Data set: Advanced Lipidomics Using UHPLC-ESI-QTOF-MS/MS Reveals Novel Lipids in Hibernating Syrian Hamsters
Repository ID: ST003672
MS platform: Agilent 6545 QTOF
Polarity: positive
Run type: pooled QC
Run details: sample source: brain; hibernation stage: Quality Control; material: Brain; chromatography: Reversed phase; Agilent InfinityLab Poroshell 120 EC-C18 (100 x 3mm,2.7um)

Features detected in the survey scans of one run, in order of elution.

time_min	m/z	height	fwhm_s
9.01	800.626	1.6e3	9
9.01	639.614	1.4e3	13
9.01	804.621	9.7e2	8
9.01	896.646	9.0e2	5
9.01	880.652	8.8e2	14
9.03	774.586	2.0e3	8
9.03	850.607	1.3e3	8
9.03	178.125	8.7e2	10
9.05	775.563	4.2e3	6
9.05	1455.123	3.8e3	6
9.05	861.584	3.5e3	8
9.05	795.577	3.3e3	5
9.05	811.545	1.8e3	9
9.05	847.561	1.7e3	6
9.05	941.536	1.6e3	6
9.05	1477.106	1.5e3	7
9.05	933.588	1.4e3	7
9.05	857.573	1.3e3	9
9.05	873.548	9.7e2	9
9.05	761.040	9.2e2	5
9.05	1523.181	9.2e2	4
9.05	812.659	8.5e2	5
9.06	793.559	6.0e3	5
9.06	806.567	3.0e3	10
9.06	605.549	3.0e3	13
9.06	917.593	1.5e3	8
9.06	848.684	8.8e2	8
9.06	860.595	8.6e2	7
9.06	1126.840	8.0e2	4
9.06	775.083	7.5e2	5
9.06	706.540	7.4e2	6
9.08	104.107	8.1e3	10
9.08	1118.886	1.3e3	4
9.08	884.538	1.3e3	21
9.08	1214.842	7.6e2	4
9.10	862.557	4.9e3	17
9.10	1458.089	3.6e3	7
9.10	1120.371	2.8e3	7
9.10	1480.073	1.5e3	7
9.10	776.064	1.0e3	6
9.10	1195.832	9.4e2	7
9.10	1503.056	8.3e2	4
9.11	849.047	1.5e3	7
9.11	898.626	9.5e2	13
9.11	855.536	8.4e2	13
9.13	1121.853	5.1e3	7
9.13	1503.119	2.0e3	11
9.13	184.073	1.5e3	19
9.13	1487.654	1.2e3	5
9.13	1194.825	8.6e2	12
9.15	1519.145	1.4e3	9
9.15	936.552	1.0e3	16
9.15	1141.333	1.0e3	8
9.15	1496.619	7.4e2	5
9.16	1123.338	6.2e3	9
9.16	540.304	5.3e3	33
9.16	796.538	2.9e3	14
9.16	600.324	2.7e3	35
9.16	1490.618	2.6e3	7
9.16	920.558	1.6e3	18
9.16	778.048	1.1e3	9
9.16	1183.315	9.6e2	11
9.16	1500.596	8.1e2	6
9.18	851.648	3.3e3	11
9.18	746.063	3.0e3	10
9.18	1481.140	3.0e3	10
9.18	1142.314	1.6e3	10
9.18	850.530	1.5e3	12
9.18	1507.602	1.0e3	8
9.18	843.534	7.7e2	20
9.20	1545.164	7.4e3	9
9.20	808.652	2.8e3	13
9.20	1509.595	1.8e3	7
9.20	902.513	1.7e3	22
9.20	854.534	1.3e3	16
9.20	1196.316	1.1e3	7
9.20	1140.830	8.9e2	6
9.20	1131.323	8.4e2	7
9.20	1517.583	8.2e2	5
9.21	1528.069	7.4e3	9
9.21	775.535	2.9e3	9
9.21	816.514	1.3e3	14
9.21	1566.139	1.1e3	10
9.21	1161.292	9.6e2	8
9.21	1544.043	9.5e2	8
9.21	1528.574	9.1e2	6
9.21	1184.318	8.2e2	9
9.23	759.561	6.5e3	14
9.23	770.612	4.4e3	11
9.23	1500.081	3.6e3	10
9.23	814.512	2.7e3	9
9.23	736.414	9.8e2	5
9.23	780.554	9.6e2	10
9.23	892.522	9.3e2	12
9.25	841.529	6.2e3	16
9.25	876.509	2.6e3	12
9.25	1526.148	2.4e3	5
9.25	1524.112	1.4e3	8
9.25	1522.061	1.4e3	9
9.25	1546.092	1.1e3	8
9.25	848.555	1.1e3	7
9.25	944.500	8.9e2	15
9.25	1568.075	8.8e2	5
9.25	799.602	8.2e2	24
9.26	745.590	4.1e3	10
9.26	828.667	2.3e3	8
9.26	788.499	1.6e3	12
9.26	1540.095	1.4e3	10
9.26	409.320	7.9e2	5
9.26	1561.133	7.8e2	9
9.26	1562.080	7.8e2	6
9.28	868.581	1.3e3	10
9.28	743.542	1.1e3	18
9.30	848.612	2.6e3	10
9.30	856.505	1.9e3	9
9.30	798.600	1.3e3	17
9.30	779.611	1.2e3	11
9.30	1590.132	1.2e3	8
9.30	1136.842	1.0e3	4
9.30	720.554	1.0e3	8
9.30	128.954	8.5e2	7
9.30	938.511	7.7e2	5
9.31	752.594	7.9e3	11
9.31	770.061	7.0e3	7
9.31	1568.160	7.0e3	8
9.31	766.560	4.3e3	9
9.31	1584.143	1.7e3	14
9.31	807.068	1.4e3	7
9.31	797.635	9.9e2	21
9.31	1460.101	8.2e2	9
9.31	941.558	7.7e2	6
9.33	1516.127	6.4e3	9
9.33	727.546	5.7e3	8
9.33	1532.101	3.4e3	9
9.33	872.557	3.2e3	9
9.33	1554.085	2.0e3	7
9.33	1491.181	1.4e3	7
9.33	778.613	1.3e3	12
9.33	1186.343	7.5e2	5
9.35	938.585	1.6e3	8
9.35	1168.829	9.5e2	4
9.36	566.319	2.3e3	15
9.36	1149.349	1.7e3	9
9.36	1668.189	1.4e3	7
9.36	626.340	1.1e3	9
9.36	886.631	7.8e2	9
9.38	586.517	8.8e3	24
9.38	1616.154	4.4e3	10
9.38	1199.355	2.4e3	9
9.38	1537.624	8.2e2	8
9.38	1488.125	8.0e2	18
9.40	1188.334	1.4e3	16
9.40	1529.638	1.0e3	7
9.41	1550.131	4.5e3	17
9.41	1346.093	3.0e3	11
9.41	1573.117	2.4e3	18
9.41	742.539	2.1e3	23
9.41	1526.653	1.5e3	7
9.41	1537.134	1.2e3	16
9.43	1579.137	9.9e2	13
9.43	879.668	8.4e2	14
9.43	1191.336	8.2e2	16
9.43	779.560	7.8e2	10
9.43	1222.831	7.7e2	13
9.45	1182.853	1.2e3	11
9.45	1571.625	7.4e2	6
9.46	772.581	2.5e3	15
9.46	1568.623	1.6e3	11
9.46	1636.619	1.3e3	12
9.46	1624.137	1.0e3	14
9.46	1211.347	7.9e2	13
9.48	1551.133	4.9e3	15
9.48	692.522	1.9e3	10
9.48	1256.831	1.6e3	15
9.48	1235.334	1.6e3	12
9.48	762.440	1.3e3	15
9.48	1560.119	9.4e2	37
9.48	1616.624	8.4e2	11
9.50	771.576	5.1e3	14
9.50	877.663	4.6e3	16
9.50	1572.116	2.5e3	17
9.50	1551.621	1.4e3	12
9.50	773.081	1.1e3	13
9.50	1182.351	9.7e2	12
9.50	824.070	8.6e2	10
9.51	1204.851	1.9e3	12
9.51	803.562	1.5e3	18
9.51	1620.187	1.3e3	12
9.51	1203.355	1.3e3	13
9.51	1536.130	1.2e3	17
9.51	1636.114	8.1e2	9
9.51	1557.122	8.1e2	11
9.53	1528.130	5.2e3	9
9.53	1559.121	1.8e3	15
9.53	541.307	1.6e3	32
9.53	1199.329	1.5e3	6
9.53	1256.330	1.4e3	14
9.55	876.541	2.7e3	17
9.55	880.550	1.5e3	19
9.55	884.534	8.5e2	9
